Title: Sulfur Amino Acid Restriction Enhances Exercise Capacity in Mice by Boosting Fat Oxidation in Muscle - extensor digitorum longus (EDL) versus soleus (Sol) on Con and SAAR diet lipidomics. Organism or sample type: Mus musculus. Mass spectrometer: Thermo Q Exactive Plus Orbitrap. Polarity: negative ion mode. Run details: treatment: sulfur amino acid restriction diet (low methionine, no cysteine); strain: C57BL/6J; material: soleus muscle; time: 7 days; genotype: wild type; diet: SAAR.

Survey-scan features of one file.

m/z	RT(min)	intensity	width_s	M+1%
955.845	13.95	6.4e5	11	69
513.489	13.95	6.3e5	11	52
750.509	13.95	6.0e5	7	33
337.236	13.95	5.8e5	6	-
773.640	13.95	5.7e5	12	-
802.563	13.95	5.6e5	14	47
647.597	13.95	5.3e5	12	35
726.508	13.95	5.2e5	6	46
242.176	13.95	5.2e5	6	-
822.565	13.95	5.1e5	17	40
939.851	13.95	5.0e5	6	-
872.580	13.95	4.9e5	17	52
787.656	13.95	4.8e5	14	45
800.525	13.95	4.7e5	14	49
477.249	13.95	4.3e5	8	-
766.541	13.95	4.2e5	12	-
898.576	13.95	4.1e5	11	-
487.328	13.95	3.9e5	7	-
968.883	13.95	3.6e5	11	-
826.562	13.95	3.6e5	11	48
437.342	13.95	3.5e5	10	-
701.584	13.95	3.5e5	10	52
693.639	13.95	3.5e5	14	60
778.535	13.95	3.4e5	14	-
502.376	13.95	3.4e5	4	-
234.976	13.95	3.3e5	4	-
481.463	13.95	3.2e5	12	-
465.307	13.95	3.2e5	10	-
757.611	13.95	3.1e5	37	-
819.549	13.95	3.0e5	7	-
692.324	13.95	3.0e5	11	-
285.207	13.95	2.9e5	7	-
449.254	13.95	2.9e5	10	-
603.441	13.95	2.6e5	10	-
777.630	13.95	2.6e5	15	-
801.638	13.95	2.6e5	6	-
791.414	13.95	2.6e5	6	-
941.645	13.95	2.4e5	6	-
771.625	13.95	2.4e5	6	-
493.462	13.95	2.4e5	14	-
803.650	13.95	2.3e5	6	-
727.601	13.95	2.3e5	4	-
663.594	13.95	2.2e5	12	-
831.645	13.95	2.1e5	8	-
834.567	13.95	1.6e5	12	-
333.155	13.95	1.6e5	7	-
204.904	13.95	1.5e5	10	-
613.427	13.95	1.5e5	15	-
537.489	13.95	1.4e5	12	-
798.566	13.95	1.3e5	10	-
503.371	13.97	1.1e6	7	35
489.356	13.97	1.0e6	8	44
265.148	13.97	9.1e5	10	-
867.549	13.97	8.6e5	6	61
297.153	13.97	8.4e5	10	-
937.607	13.97	8.2e5	7	60
665.609	13.97	7.3e5	10	51
754.666	13.97	6.2e5	8	47
435.202	13.97	6.2e5	7	-
712.491	13.97	5.7e5	6	-
770.513	13.97	5.6e5	8	-
421.405	13.97	5.4e5	10	-
594.509	13.97	5.2e5	14	-
787.621	13.97	4.9e5	8	-
705.641	13.97	4.3e5	11	51
533.384	13.97	4.1e5	7	-
341.109	13.97	3.8e5	8	-
874.592	13.97	3.8e5	7	-
912.554	13.97	3.5e5	6	-
439.358	13.97	3.4e5	11	-
488.360	13.97	3.3e5	6	-
676.494	13.97	3.2e5	4	-
309.173	13.97	3.2e5	7	-
465.431	13.97	3.0e5	15	-
717.570	13.97	3.0e5	8	-
245.103	13.97	2.9e5	7	-
553.875	13.97	2.5e5	7	-
847.565	13.97	2.3e5	14	-
467.410	13.97	2.1e5	10	-
650.618	13.97	2.1e5	11	-
815.650	13.97	2.1e5	8	-
565.520	13.97	2.1e5	15	-
215.092	13.97	2.1e5	10	-
749.668	13.97	2.0e5	12	61
519.367	13.97	2.0e5	6	-
507.477	13.97	2.0e5	19	-
793.693	13.97	2.0e5	8	-
733.564	13.97	1.9e5	12	-
495.441	13.97	1.8e5	12	-
777.588	13.97	1.7e5	19	-
313.165	13.97	1.6e5	12	-
621.548	13.97	1.6e5	12	-
671.583	13.97	1.6e5	7	-
553.483	13.97	1.3e5	12	-
519.347	13.97	1.3e5	17	-
718.574	14.00	1.1e6	15	-
997.866	14.00	8.8e5	7	49
691.557	14.00	8.8e5	8	45
797.603	14.00	7.7e5	25	47
577.556	14.00	6.2e5	12	50
844.550	14.00	5.3e5	8	46
570.467	14.00	4.2e5	6	-
751.579	14.00	4.0e5	15	49
876.577	14.00	3.8e5	18	-
663.628	14.00	3.5e5	10	-
793.629	14.00	3.4e5	11	-
893.563	14.00	3.4e5	6	-
326.188	14.00	2.9e5	11	-
312.172	14.00	2.9e5	10	-
848.542	14.00	2.8e5	7	-
778.596	14.00	2.8e5	24	64
616.446	14.00	2.5e5	14	-
995.784	14.00	2.5e5	6	-
768.552	14.00	2.4e5	18	-
698.604	14.00	2.1e5	14	-
231.087	14.00	2.1e5	8	-
777.696	14.00	1.9e5	25	-
340.203	14.00	1.8e5	15	-
503.410	14.00	1.7e5	10	-
271.118	14.00	1.4e5	11	-
823.621	14.02	5.9e5	18	59
972.591	14.02	4.9e5	11	48
327.233	14.02	4.5e5	24	-
601.428	14.02	4.2e5	17	-
597.328	14.02	4.2e5	10	-
752.273	14.02	3.3e5	12	-
597.486	14.02	2.7e5	6	-
223.028	14.02	2.3e5	12	-
819.707	14.02	1.9e5	15	-
769.568	14.02	1.6e5	7	-
765.659	14.02	1.5e5	18	-
813.596	14.04	9.7e5	36	48
761.861	14.04	7.8e5	10	-
839.618	14.04	7.1e5	26	64
533.421	14.04	6.8e5	10	45
991.491	14.04	4.8e5	8	53
948.591	14.04	4.2e5	21	-
815.561	14.04	2.9e5	14	-
852.578	14.04	2.6e5	10	-
309.101	14.04	2.6e5	21	-
828.574	14.04	2.0e5	14	-
965.762	14.04	1.6e5	18	-
940.390	14.04	1.6e5	6	-
825.503	14.06	6.2e5	10	44
615.441	14.06	5.6e5	25	-
709.430	14.06	4.8e5	12	47
862.430	14.06	3.7e5	7	75
745.408	14.06	2.9e5	11	73
825.635	14.06	2.6e5	12	-
445.368	14.06	1.7e5	17	-
938.384	14.06	1.5e5	8	-
635.451	14.06	1.3e5	6	-
748.328	14.09	9.6e5	10	33
871.624	14.09	6.1e5	12	72
763.160	14.09	5.6e5	11	-
700.933	14.09	4.2e5	19	-
593.588	14.09	3.3e5	14	-
862.561	14.09	2.8e5	12	-
602.428	14.09	2.6e5	14	-
936.473	14.09	1.5e5	8	-
663.969	14.09	1.4e5	24	-
581.514	14.09	1.4e5	12	-
704.299	14.11	1.2e6	7	23
888.621	14.11	6.2e5	11	70
699.751	14.11	4.6e5	10	-
952.582	14.11	4.5e5	10	54
456.269	14.11	4.1e5	7	-
762.860	14.11	3.8e5	10	-
949.601	14.11	3.1e5	10	-
405.037	14.11	2.3e5	7	-
501.416	14.11	2.2e5	7	-
823.569	14.11	1.6e5	11	-
820.509	14.11	1.5e5	7	-
918.571	14.11	1.4e5	7	-
609.584	14.11	1.3e5	12	-
476.275	14.13	1.1e6	10	25
496.282	14.13	9.9e5	8	28
561.525	14.13	5.9e5	8	41
924.596	14.13	2.2e5	17	-
536.295	14.13	2.0e5	8	-
757.645	14.13	2.0e5	19	-
637.468	14.13	1.9e5	8	-
659.596	14.13	1.7e5	8	-
614.539	14.13	1.5e5	8	-
615.495	14.13	1.4e5	6	-
561.453	14.13	1.3e5	11	-
686.569	14.13	1.3e5	17	-
547.400	14.13	1.3e5	7	-
699.733	14.16	7.3e5	19	34
456.087	14.16	6.6e5	8	-
700.900	14.16	4.2e5	7	-
663.333	14.16	3.0e5	8	-
776.582	14.16	3.0e5	14	-
764.165	14.16	2.8e5	11	-
556.302	14.16	2.5e5	8	-
612.522	14.16	2.5e5	10	-
540.270	14.16	2.3e5	10	-
588.477	14.16	1.8e5	7	35
714.341	14.16	1.5e5	8	-
742.668	14.16	1.5e5	24	-
709.642	14.16	1.3e5	11	-
778.561	14.18	6.1e5	10	52
793.269	14.18	2.3e5	10	-
552.500	14.18	1.5e5	8	-
874.579	14.20	1.0e6	11	49
768.530	14.20	7.7e5	11	46
718.539	14.20	6.2e5	10	33
791.864	14.20	4.1e5	8	59
567.512	14.20	3.9e5	8	-
802.603	14.20	3.8e5	7	-
803.609	14.20	3.7e5	12	-
793.310	14.20	2.2e5	8	-
841.622	14.20	1.9e5	11	-
577.448	14.23	5.5e5	10	41
582.510	14.23	3.8e5	8	52
553.283	14.23	3.1e5	10	-
407.389	14.23	2.7e5	17	-
702.508	14.23	1.6e5	7	-
493.263	14.23	1.6e5	8	-
667.600	14.23	1.4e5	11	-
758.614	14.23	1.3e5	24	-
789.211	14.25	5.8e5	7	50
395.353	14.25	3.6e5	8	-
721.643	14.25	1.5e5	24	-
724.522	14.25	1.4e5	8	-
573.257	14.25	1.3e5	7	-
787.815	14.27	1.0e6	11	50
789.251	14.27	5.3e5	7	52
824.537	14.27	4.2e5	8	51
746.641	14.27	4.2e5	18	-
851.522	14.27	3.2e5	10	68
701.619	14.27	2.6e5	10	-
834.566	14.27	2.3e5	8	67
683.593	14.27	2.0e5	15	-
687.544	14.27	2.0e5	14	47
696.632	14.27	1.8e5	21	-
763.680	14.27	1.6e5	19	-
888.447	14.27	1.4e5	7	-
804.293	14.29	9.3e5	10	31
661.614	14.29	8.2e5	14	54
672.498	14.29	7.9e5	11	49
915.598	14.29	5.1e5	15	-
930.581	14.29	5.0e5	10	56
339.126	14.29	2.7e5	10	-
960.595	14.29	2.2e5	8	57
421.330	14.29	1.8e5	7	-
625.426	14.29	1.3e5	11	-
354.346	14.29	1.3e5	15	-
533.421	14.32	1.1e6	10	32
593.442	14.32	9.5e5	10	35
589.557	14.32	2.6e5	21	45
559.437	14.32	2.6e5	12	38
775.616	14.32	2.4e5	18	-
969.606	14.32	1.5e5	8	-
247.170	14.32	1.4e5	11	-
291.160	14.34	2.2e5	10	-
564.545	14.34	1.4e5	8	-
758.513	14.36	5.5e5	12	-
815.627	14.36	3.2e5	11	-
932.597	14.36	1.8e5	17	-
567.499	14.36	1.7e5	12	-
607.604	14.36	1.6e5	17	-
674.511	14.36	1.4e5	8	-
817.836	14.39	6.8e5	6	-
365.342	14.39	5.2e5	14	21
587.385	14.39	4.9e5	8	47
838.573	14.39	3.9e5	8	49
341.109	14.39	1.7e5	12	-
804.577	14.41	1.1e6	11	56
802.595	14.41	9.9e5	12	32
744.556	14.41	9.8e5	11	60
773.533	14.41	7.5e5	10	-
791.627	14.41	6.1e5	11	46
563.468	14.41	3.0e5	8	39
639.483	14.41	2.5e5	11	39
635.561	14.41	1.6e5	10	-
821.564	14.43	7.3e5	10	58
635.599	14.43	5.3e5	10	38
904.607	14.43	3.9e5	11	51
680.317	14.43	3.5e5	8	31
817.634	14.43	1.8e5	17	-
720.657	14.43	1.7e5	26	-
775.545	14.43	1.5e5	15	-
827.552	14.43	1.4e5	11	-
550.390	14.46	6.1e5	8	38
395.244	14.46	2.6e5	14	-
786.280	14.46	2.5e5	7	-
856.608	14.46	2.5e5	15	-
749.669	14.46	2.2e5	10	-
242.176	14.46	1.3e5	15	-
826.592	14.48	1.1e6	15	43
786.611	14.48	7.6e5	8	63
381.229	14.48	5.3e5	10	-
881.607	14.48	4.1e5	11	-
273.135	14.48	3.8e5	8	-
302.987	14.48	1.6e5	17	-
442.405	14.48	1.4e5	6	-
635.345	14.48	1.2e5	10	-
659.548	14.48	1.2e5	15	-
858.524	14.50	3.4e5	10	-
579.393	14.50	2.5e5	47	38
692.667	14.50	2.0e5	11	-
841.645	14.50	1.9e5	6	-
441.250	14.50	1.9e5	8	-
728.354	14.50	1.9e5	6	-
254.986	14.50	1.8e5	6	-
439.379	14.53	3.6e5	11	20
223.028	14.53	2.8e5	6	-
975.494	14.53	2.4e5	11	53
285.271	14.53	2.2e5	33	-
790.631	14.53	1.9e5	8	-
537.326	14.53	1.3e5	10	-
847.441	14.53	1.3e5	7	-
817.307	14.53	1.2e5	22	-
803.630	14.55	1.0e6	8	50
220.147	14.55	7.8e5	11	15
227.202	14.55	4.7e5	8	-
809.509	14.55	4.6e5	8	52
309.174	14.55	4.0e5	7	-
503.264	14.55	4.0e5	7	-
481.425	14.55	3.5e5	6	-
479.447	14.55	2.3e5	12	-
294.179	14.55	2.3e5	22	-
353.200	14.55	2.0e5	8	-
337.311	14.55	1.7e5	8	-
273.098	14.55	1.3e5	10	-
704.299	14.57	1.1e6	11	35
914.531	14.57	9.7e5	8	53
728.522	14.57	8.7e5	10	43
747.183	14.57	8.2e5	7	-
423.027	14.57	7.0e5	10	-
942.566	14.57	6.8e5	8	58
862.595	14.57	6.1e5	11	44
449.255	14.57	5.6e5	12	41
629.459	14.57	4.9e5	19	55
473.283	14.57	4.5e5	18	39
253.217	14.57	4.4e5	12	-
780.333	14.57	4.0e5	8	52
269.249	14.57	3.9e5	10	-
367.358	14.57	3.6e5	8	-
691.663	14.57	3.3e5	12	-
282.252	14.57	3.3e5	24	-
603.440	14.57	3.2e5	6	-
598.274	14.57	3.1e5	7	-
578.268	14.57	2.9e5	10	-
241.217	14.57	2.6e5	11	-
886.510	14.57	2.6e5	6	-
279.163	14.57	2.6e5	8	-
846.527	14.57	2.5e5	7	-
734.511	14.57	2.5e5	8	-
453.395	14.57	2.5e5	22	-
638.288	14.57	2.5e5	10	-
906.629	14.57	2.2e5	8	-
760.525	14.57	2.2e5	17	-
775.642	14.57	2.0e5	7	-
616.444	14.57	1.9e5	6	-
229.969	14.57	1.6e5	8	-
271.228	14.57	1.6e5	26	-
846.568	14.57	1.6e5	7	-
611.409	14.57	1.6e5	7	-
245.103	14.57	1.5e5	10	-
693.553	14.57	1.4e5	17	-
806.594	14.60	6.6e5	19	54
605.588	14.60	4.9e5	8	41
658.294	14.60	3.3e5	10	-
236.105	14.60	2.8e5	36	-
828.614	14.60	2.0e5	14	-
321.210	14.60	1.6e5	10	-
744.594	14.60	1.6e5	7	-
816.338	14.60	1.4e5	37	-
662.968	14.60	1.3e5	21	-
599.501	14.62	8.5e5	6	43
411.384	14.62	3.0e5	8	-
721.890	14.62	1.7e5	7	-
249.150	14.62	1.7e5	22	-
215.092	14.62	1.6e5	8	-
259.119	14.62	1.4e5	18	-
680.977	14.62	1.2e5	11	-
802.538	14.64	1.1e6	10	60
664.964	14.64	2.7e5	35	54
679.981	14.64	1.5e5	25	-
229.108	14.64	1.5e5	7	-
776.580	14.66	9.3e5	11	43
536.505	14.66	6.8e5	11	40
663.969	14.66	1.5e5	15	-
891.751	14.69	1.0e6	11	-
721.671	14.69	3.8e5	14	52
686.514	14.69	1.6e5	11	-
550.390	14.71	6.0e5	10	43
292.025	14.71	3.3e5	15	-
561.326	14.71	3.3e5	12	43
779.544	14.71	2.4e5	10	-
747.687	14.71	1.8e5	18	-
582.510	14.71	1.7e5	8	-
291.989	14.71	1.6e5	11	-
449.436	14.73	4.1e5	12	38
561.453	14.73	3.8e5	10	-
735.687	14.73	1.8e5	15	58
486.055	14.76	4.0e5	8	31
821.569	14.76	1.8e5	12	-
